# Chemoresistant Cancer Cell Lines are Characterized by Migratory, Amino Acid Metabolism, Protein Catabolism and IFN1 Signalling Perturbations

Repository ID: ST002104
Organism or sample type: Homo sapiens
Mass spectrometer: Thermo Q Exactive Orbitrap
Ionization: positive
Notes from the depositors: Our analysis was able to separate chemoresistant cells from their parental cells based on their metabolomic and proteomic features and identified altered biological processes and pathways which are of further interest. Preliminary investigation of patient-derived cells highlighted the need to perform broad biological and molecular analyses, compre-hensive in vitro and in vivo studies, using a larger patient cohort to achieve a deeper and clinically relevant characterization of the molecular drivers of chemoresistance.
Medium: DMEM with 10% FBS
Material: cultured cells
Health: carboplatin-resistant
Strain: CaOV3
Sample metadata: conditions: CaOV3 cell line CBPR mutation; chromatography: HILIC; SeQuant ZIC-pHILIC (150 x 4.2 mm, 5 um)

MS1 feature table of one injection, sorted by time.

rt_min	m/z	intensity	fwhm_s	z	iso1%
15.52	754.7070	3.5e6	16	-	-
15.52	747.7546	3.1e6	16	-	-
15.52	745.7575	2.8e6	16	-	-
15.52	761.6579	2.4e6	18	-	-
15.52	179.9332	2.2e6	22	-	-
15.52	756.7022	2.1e6	17	-	-
15.52	740.8019	1.8e6	16	-	-
15.52	191.9099	1.5e6	19	-	-
15.53	752.7094	4.3e6	16	-	-
15.53	749.7512	2.8e6	16	-	-
15.53	758.6248	2.8e6	19	-	-
15.53	753.6695	2.3e6	17	-	-
15.53	744.7967	1.8e6	16	-	-
15.55	759.6621	4.5e6	17	-	-
15.55	737.8436	1.3e6	15	-	-
15.55	758.6986	8.9e5	16	-	-
15.56	742.7992	2.2e6	16	-	-
15.56	193.9070	1.3e6	20	-	-
15.56	735.8464	9.8e5	16	-	-
15.58	743.7602	1.5e6	16	-	-
15.58	746.7921	1.1e6	16	-	-
15.61	320.7705	1.1e6	22	-	-
15.62	958.3126	1.1e6	23	-	-
15.62	778.5213	9.9e5	23	-	-
15.62	252.1079	9.0e5	10	-	-
15.64	574.6344	1.2e6	13	-	-
15.64	898.3574	9.0e5	21	-	-
15.67	420.7438	2.7e6	7	-	-
15.67	418.7468	1.6e6	7	-	-
15.67	478.7024	1.6e6	6	-	-
15.67	540.7028	1.3e6	8	-	-
15.67	542.7007	1.2e6	7	-	-
15.67	600.6577	1.2e6	8	-	-
15.67	480.7000	1.1e6	7	-	-
15.67	624.6846	1.0e6	6	-	-
15.68	362.7848	3.3e6	7	-	-
15.68	360.7879	2.5e6	9	-	-
15.68	424.7856	2.3e6	7	-	-
15.68	306.8233	2.2e6	7	-	-
15.68	277.1394	1.8e6	9	-	-
15.68	422.7878	1.8e6	7	-	-
15.68	422.7411	1.8e6	6	-	-
15.68	364.8296	1.7e6	8	-	-
15.68	566.7277	1.7e6	5	-	-
15.68	446.7676	1.6e6	5	-	-
15.68	482.7444	1.6e6	7	-	-
15.68	364.7819	1.6e6	8	-	-
15.68	148.0607	1.4e6	15	-	-
15.68	343.8619	1.3e6	5	-	-
15.68	650.7086	1.3e6	5	-	-
15.68	506.7721	1.3e6	5	-	-
15.68	484.7416	1.3e6	6	-	-
15.68	426.7831	1.2e6	6	-	-
15.68	444.7706	1.2e6	6	-	-
15.68	564.7290	1.1e6	5	-	-
15.68	345.8585	1.1e6	5	-	-
15.68	480.7470	1.1e6	8	-	-
15.68	626.6830	1.1e6	5	-	-
15.68	568.7246	9.9e5	5	-	-
15.68	504.7266	9.1e5	5	-	-
15.68	652.7060	9.1e5	4	-	-
15.70	130.0500	5.0e6	39	-	-
15.70	395.2153	2.4e6	33	-	-
15.70	132.0768	2.3e6	36	-	-
15.70	285.9032	2.2e6	6	-	-
15.70	386.8119	2.1e6	5	-	-
15.70	306.8712	2.1e6	6	-	-
15.70	342.8218	2.1e6	5	-	-
15.70	448.8127	2.1e6	6	-	-
15.70	450.8096	2.0e6	6	-	-
15.70	344.8185	1.9e6	6	-	-
15.70	388.8087	1.9e6	5	-	-
15.70	408.7936	1.8e6	5	-	-
15.70	203.0528	1.8e6	5	-	-
15.70	366.8268	1.8e6	7	-	-
15.70	592.7500	1.8e6	5	-	-
15.70	508.7699	1.7e6	6	-	-
15.70	287.8999	1.5e6	6	-	-
15.70	534.7919	1.4e6	5	-	-
15.70	472.7917	1.4e6	5	-	-
15.70	402.7778	1.2e6	7	-	-
15.70	676.7321	1.1e6	5	-	-
15.70	248.8648	1.1e6	7	-	-
15.70	590.7522	1.1e6	5	-	-
15.70	530.7503	1.0e6	5	-	-
15.70	468.7493	1.0e6	5	-	-
15.70	400.7814	9.7e5	7	-	-
15.70	674.7358	9.3e5	4	-	-
15.71	350.8349	5.3e6	5	1	8
15.71	286.8600	4.6e6	6	-	-
15.71	328.8530	4.0e6	6	-	-
15.71	206.0554	3.9e6	22	-	-
15.71	474.8364	3.3e6	5	-	-
15.71	330.8502	2.8e6	6	-	-
15.71	412.8354	2.5e6	5	-	-
15.71	110.0715	2.4e6	84	-	-
15.71	476.8337	2.3e6	5	2	45
15.71	248.9126	2.1e6	7	-	-
15.71	390.8536	2.0e6	6	-	-
15.71	410.7908	2.0e6	5	-	-
15.71	414.8331	1.7e6	5	-	-
15.71	308.8680	1.6e6	5	-	-
15.71	618.7740	1.5e6	5	-	-
15.71	532.7946	1.5e6	5	-	-
15.71	399.1446	1.5e6	9	-	-
15.71	616.7764	1.5e6	5	-	-
15.71	470.7941	1.5e6	5	-	-
15.71	198.0852	1.3e6	10	-	-
15.71	392.8508	1.3e6	6	-	-
15.71	760.7150	1.1e6	4	-	-
15.71	784.7414	1.1e6	4	-	-
15.71	638.7590	1.1e6	4	-	-
15.71	702.7553	9.6e5	5	-	-
15.71	556.7754	9.6e5	5	-	-
15.71	554.7765	9.1e5	5	-	-
15.73	228.9016	4.6e6	7	-	-
15.73	188.9094	4.0e6	7	-	-
15.73	332.8947	3.6e6	6	-	-
15.73	272.8913	2.8e6	6	-	-
15.73	416.8773	2.7e6	6	-	-
15.73	227.9447	2.7e6	8	-	-
15.73	120.0033	2.4e6	11	-	-
15.73	558.8177	2.2e6	5	-	-
15.73	642.7998	2.1e6	5	-	-
15.73	390.8276	2.1e6	5	-	-
15.73	496.8197	1.8e6	5	-	-
15.73	456.7994	1.6e6	5	-	-
15.73	644.7973	1.4e6	5	-	-
15.73	664.7827	1.4e6	5	-	-
15.73	392.8249	1.4e6	5	-	-
15.73	341.8851	1.4e6	6	-	-
15.73	560.8161	1.4e6	5	-	-
15.73	498.8171	1.4e6	5	-	-
15.73	580.7998	1.3e6	5	-	-
15.73	434.8174	1.2e6	5	-	-
15.73	666.7792	1.1e6	5	-	-
15.73	229.9416	1.1e6	5	-	-
15.73	728.7813	1.1e6	5	-	-
15.73	177.9620	1.1e6	6	-	-
15.73	726.7835	1.1e6	4	-	-
15.73	810.7664	1.0e6	4	-	-
15.73	458.7964	9.0e5	5	-	-
15.74	332.8691	5.4e6	5	-	-
15.74	398.8405	4.2e6	5	-	-
15.74	584.8421	3.6e6	6	-	-
15.74	438.8597	3.5e6	6	-	-
15.74	522.8419	3.4e6	6	-	-
15.74	376.8588	3.2e6	6	-	-
15.74	668.8239	2.9e6	5	1	15
15.74	606.8243	2.1e6	6	-	-
15.74	267.9373	2.0e6	6	-	-
15.74	460.8417	2.0e6	6	-	-
15.74	356.8739	2.0e6	5	-	-
15.74	690.8051	1.9e6	5	-	-
15.74	128.9699	1.7e6	16	-	-
15.74	334.8664	1.7e6	5	-	-
15.74	333.9089	1.6e6	5	-	-
15.74	440.8569	1.5e6	5	-	-
15.74	400.8378	1.3e6	5	-	-
15.74	524.8397	1.3e6	5	-	-
15.74	438.8330	1.2e6	6	-	-
15.74	774.7871	1.2e6	5	-	-
15.74	378.8555	1.1e6	7	-	-
15.74	858.7697	1.1e6	4	-	-
15.74	367.9082	1.1e6	7	-	-
15.74	334.8914	1.1e6	6	-	-
15.74	586.8387	1.1e6	5	-	-
15.74	504.8048	1.1e6	4	-	-
15.74	544.8256	1.0e6	5	-	-
15.74	482.8226	9.9e5	4	-	-
15.74	373.9008	9.5e5	5	-	-
15.74	217.9547	8.9e5	7	-	-
15.76	159.0766	2.9e6	12	-	-
15.76	323.9185	1.8e6	5	-	-
15.76	283.9261	1.8e6	5	-	-
15.76	389.8907	1.7e6	5	-	-
15.76	752.8036	1.6e6	5	-	-
15.76	836.7871	1.4e6	5	-	-
15.76	513.8919	1.3e6	7	-	-
15.76	184.9799	1.3e6	9	-	-
15.76	681.8551	1.2e6	7	-	-
15.76	920.7719	1.2e6	5	-	-
15.76	275.9138	9.7e5	23	-	-
15.76	703.8367	9.5e5	5	-	-
15.76	597.8740	9.0e5	5	-	-
15.78	443.9144	1.3e6	11	-	-
15.78	765.8380	9.1e5	6	-	-
15.79	359.9337	2.2e6	9	-	-
15.79	415.9137	1.9e6	11	-	-
15.79	589.8981	1.7e6	11	-	-
15.79	875.8427	1.3e6	10	-	-
15.79	337.9504	1.3e6	10	-	-
15.79	421.9329	1.0e6	8	-	-
15.79	487.8752	9.5e5	13	-	-
15.79	695.8548	9.0e5	16	-	-
15.81	275.9503	4.8e6	10	-	-
15.81	623.8975	2.7e6	9	-	-
15.81	315.9427	2.6e6	10	-	-
15.81	729.8611	2.4e6	9	-	-
15.81	813.8434	2.1e6	10	-	-
15.81	455.9330	1.9e6	10	-	-
15.81	791.8617	1.9e6	10	-	-
15.81	128.9360	1.4e6	5	-	-
15.81	611.8745	1.3e6	12	-	-
15.81	959.8269	1.2e6	9	-	-
15.81	667.8601	1.2e6	8	-	-
15.81	128.9667	1.2e6	27	-	-
15.81	543.8614	1.1e6	12	-	-
15.81	779.8374	9.5e5	12	-	-
15.82	393.9323	4.4e6	10	-	-
15.82	371.9242	2.8e6	11	-	-
15.82	381.9148	2.8e6	10	-	-
15.82	225.9676	2.7e6	10	-	-
15.82	645.8796	2.7e6	9	1	17
15.82	707.8794	2.7e6	11	1	21
15.82	477.9176	1.8e6	11	-	-
15.82	477.8849	1.4e6	10	-	-
15.82	583.8817	1.1e6	8	-	-
15.82	1043.8062	1.0e6	8	-	-
15.82	552.9467	9.3e5	5	-	-
15.84	539.9158	4.6e6	10	1	15
15.84	437.8959	3.2e6	11	-	-
15.84	309.9499	3.0e6	10	-	-
15.84	561.8971	2.8e6	12	1	22
15.84	499.8973	1.6e6	10	-	-
15.84	897.8262	1.5e6	9	-	-
15.84	737.8916	1.1e6	12	-	-
15.84	352.9919	9.4e5	8	-	-
15.85	569.9254	2.5e6	12	-	-
15.85	130.9579	2.0e6	24	-	-
15.85	190.0063	1.7e6	12	-	-
15.85	485.9436	1.3e6	10	-	-
15.85	467.9070	9.4e5	12	-	-
15.87	424.8641	3.5e6	21	-	-
15.87	339.9604	3.0e6	12	-	-
15.87	295.9706	2.8e6	10	-	-
15.87	128.9394	1.7e6	14	-	-
15.87	508.8467	1.5e6	20	-	-
15.87	128.9727	1.4e6	8	-	-
15.87	591.9071	1.3e6	11	-	-
15.87	759.8707	9.0e5	10	-	-
15.88	694.8473	5.5e6	19	-	-
15.88	255.9781	5.4e6	12	-	-
15.88	150.0139	5.3e6	12	-	-
15.88	442.9011	5.2e6	22	-	-
15.88	171.9959	4.3e6	11	-	-
15.88	361.9424	2.8e6	12	-	-
15.88	208.9386	2.1e6	20	-	-
15.88	128.9437	2.1e6	17	-	-
15.88	423.9426	2.0e6	12	-	-
15.88	358.8931	1.6e6	21	-	-
15.88	317.9786	1.6e6	11	-	-
15.88	968.7745	1.4e6	15	-	-
15.88	653.9086	1.3e6	10	-	-
15.88	401.9609	1.2e6	12	-	-
15.88	592.8313	1.1e6	17	-	-
15.88	1114.7582	1.0e6	18	-	-
15.88	147.9983	1.0e6	26	-	-
15.88	401.9346	9.4e5	8	-	-
15.90	716.8292	4.6e6	18	1	15
15.90	446.8456	4.1e6	18	-	-
15.90	778.8292	4.1e6	18	-	-
15.90	161.1285	1.9e6	17	-	-
15.90	946.7938	1.7e6	17	1	36
15.90	1030.7783	1.6e6	16	-	-
15.90	507.9251	1.2e6	9	-	-
15.90	277.9600	1.2e6	11	-	-
15.90	1052.7570	1.0e6	16	-	-
15.90	675.8886	1.0e6	14	-	-
15.91	486.8666	4.9e6	19	-	-
15.91	800.8114	3.6e6	17	-	-
15.91	552.8103	1.2e6	15	-	-
15.93	654.8291	2.1e6	19	-	-
15.93	676.8094	1.1e6	15	-	-
15.94	570.8473	3.6e6	18	-	-
15.94	884.7938	2.2e6	18	-	-
15.94	738.8109	1.4e6	16	-	-
15.94	257.9785	1.1e6	15	-	-
15.94	1136.7406	1.1e6	15	-	-
15.94	822.7928	9.9e5	14	-	-
15.94	843.8539	8.8e5	11	-	-
15.96	146.0272	4.6e6	19	-	-
15.96	214.0146	4.1e6	15	-	-
15.96	152.9485	1.5e6	22	-	-
15.96	235.9964	1.1e6	15	-	-
15.96	128.9397	8.9e5	14	-	-
15.97	1046.7486	9.7e5	15	-	-
15.99	710.8215	3.0e6	17	-	-
15.99	816.7857	2.2e6	15	-	-
15.99	862.8118	2.0e6	18	-	-
15.99	586.8214	1.9e6	13	-	-
15.99	1130.7308	1.1e6	9	-	-
16.00	878.7855	1.1e6	13	-	-
16.02	626.8394	3.6e6	16	-	-
16.02	648.8218	3.2e6	17	-	-
16.02	794.8044	2.0e6	15	-	-
16.02	962.7662	1.0e6	15	-	-
16.02	464.3348	1.0e6	25	-	-
16.03	564.8392	3.9e6	17	-	-
16.03	418.8562	3.2e6	17	-	-
16.03	900.7682	1.5e6	15	-	-
16.03	754.7847	1.1e6	11	-	-
16.03	330.0731	1.0e6	37	-	-
16.03	544.8591	9.4e5	17	-	-
16.05	396.8484	3.2e6	17	-	-
16.05	732.8036	2.8e6	13	-	-
16.05	502.8408	2.3e6	16	-	-
16.05	462.8194	2.0e6	15	-	-
16.05	748.7773	1.8e6	14	-	-
16.06	458.8752	2.8e6	18	-	-
16.06	146.1653	1.6e6	268	-	-
16.06	524.8205	9.9e5	15	-	-
16.06	770.7588	9.2e5	13	-	-
16.08	480.8572	3.3e6	18	-	-
16.08	374.8923	3.1e6	19	-	-
16.08	440.8379	1.6e6	16	-	-
16.08	670.8029	1.4e6	14	-	-
16.08	916.7404	1.0e6	14	-	-
16.08	984.7494	1.0e6	15	-	-
16.09	641.2984	1.7e6	16	1	38
16.11	268.9026	3.6e6	19	-	-
16.11	120.0657	1.6e6	58	-	-
16.11	810.7784	1.6e6	11	-	-
16.12	664.7956	2.5e6	13	-	-
16.12	832.7600	1.6e6	13	-	-
16.12	478.7940	1.4e6	13	-	-
16.12	848.7324	1.2e6	10	-	-
16.12	686.7766	1.0e6	15	-	-
16.12	602.7951	9.1e5	13	-	-
16.14	580.8133	2.7e6	14	1	11
16.14	94.9297	2.5e6	5	-	-
16.14	726.7954	1.8e6	15	-	-
16.15	252.8896	1.4e6	18	-	-
16.15	518.8149	1.3e6	15	-	-
16.15	365.1056	9.1e5	18	-	-
16.17	558.8311	4.8e6	16	1	8
16.17	228.9100	3.9e6	19	-	-
16.17	372.8296	3.5e6	16	-	-
16.17	642.8134	2.2e6	16	-	-
16.17	496.8312	2.1e6	15	-	-
16.17	290.9091	2.0e6	21	-	-
16.17	186.9183	1.9e6	17	-	-
16.17	412.8224	1.9e6	14	-	-
16.17	112.0871	1.3e6	87	-	-
16.17	309.1658	1.2e6	14	-	-
16.17	330.8640	1.1e6	17	-	-
16.17	826.7508	9.9e5	13	-	-
16.17	308.8547	8.9e5	23	-	-
16.19	412.8485	4.3e6	16	-	-
16.19	474.8491	2.2e6	17	-	-
16.19	764.7501	1.3e6	12	-	-
16.19	456.8120	9.2e5	15	-	-
16.20	306.8581	5.5e6	16	-	-
16.20	596.7875	2.2e6	14	-	-
16.20	434.8301	1.4e6	15	-	-
16.22	350.8480	4.5e6	16	-	-
16.22	680.7689	1.5e6	13	-	-
16.22	428.7962	1.3e6	11	-	-
16.23	202.8929	2.4e6	18	-	-
16.23	388.8033	2.3e6	16	-	-
16.23	306.8840	1.8e6	22	-	-
16.23	658.7876	1.8e6	11	-	-
16.23	742.7695	1.5e6	14	-	-
16.23	696.7423	1.3e6	12	-	-
16.23	780.7235	9.0e5	14	-	-
16.25	574.8052	3.8e6	15	-	-
16.25	390.8665	2.1e6	16	-	-
16.25	284.8767	1.9e6	17	-	-
16.25	512.8051	1.8e6	13	-	-
16.25	268.8635	1.7e6	19	-	-
16.25	576.8043	1.1e6	14	-	-
16.25	450.8039	9.9e5	14	-	-
16.26	366.8219	2.8e6	16	-	-
16.26	164.0741	2.6e6	17	-	-
16.26	758.7431	1.0e6	14	-	-
16.28	322.8316	2.9e6	16	-	-
16.28	490.8234	2.1e6	17	-	-
16.28	674.7607	1.3e6	16	-	-
16.28	774.7170	9.1e5	15	-	-
16.29	428.8225	3.5e6	16	-	-
16.29	244.8839	2.9e6	18	-	-
16.29	122.9457	2.4e6	30	-	-
16.29	406.8402	2.0e6	20	-	-
16.29	612.7606	1.8e6	14	-	-
16.29	618.3239	1.2e6	4	-	-
16.29	164.9302	1.1e6	8	-	-
16.29	617.9477	1.1e6	14	-	-
16.29	430.8213	8.9e5	18	-	-
16.31	142.9482	1.6e6	9	-	-
16.31	712.7173	1.1e6	14	-	-
16.32	180.9041	2.9e6	10	-	-
16.32	218.8591	1.3e6	6	-	-
16.32	258.8525	1.1e6	11	-	-
16.32	466.7777	8.6e5	19	-	-
16.34	344.8400	5.1e6	19	-	-
16.34	590.7795	3.4e6	16	-	-
16.34	158.9222	2.4e6	13	-	-
16.34	404.7771	1.9e6	13	-	-
16.34	628.7340	1.6e6	16	-	-
16.34	528.7793	1.3e6	16	-	-
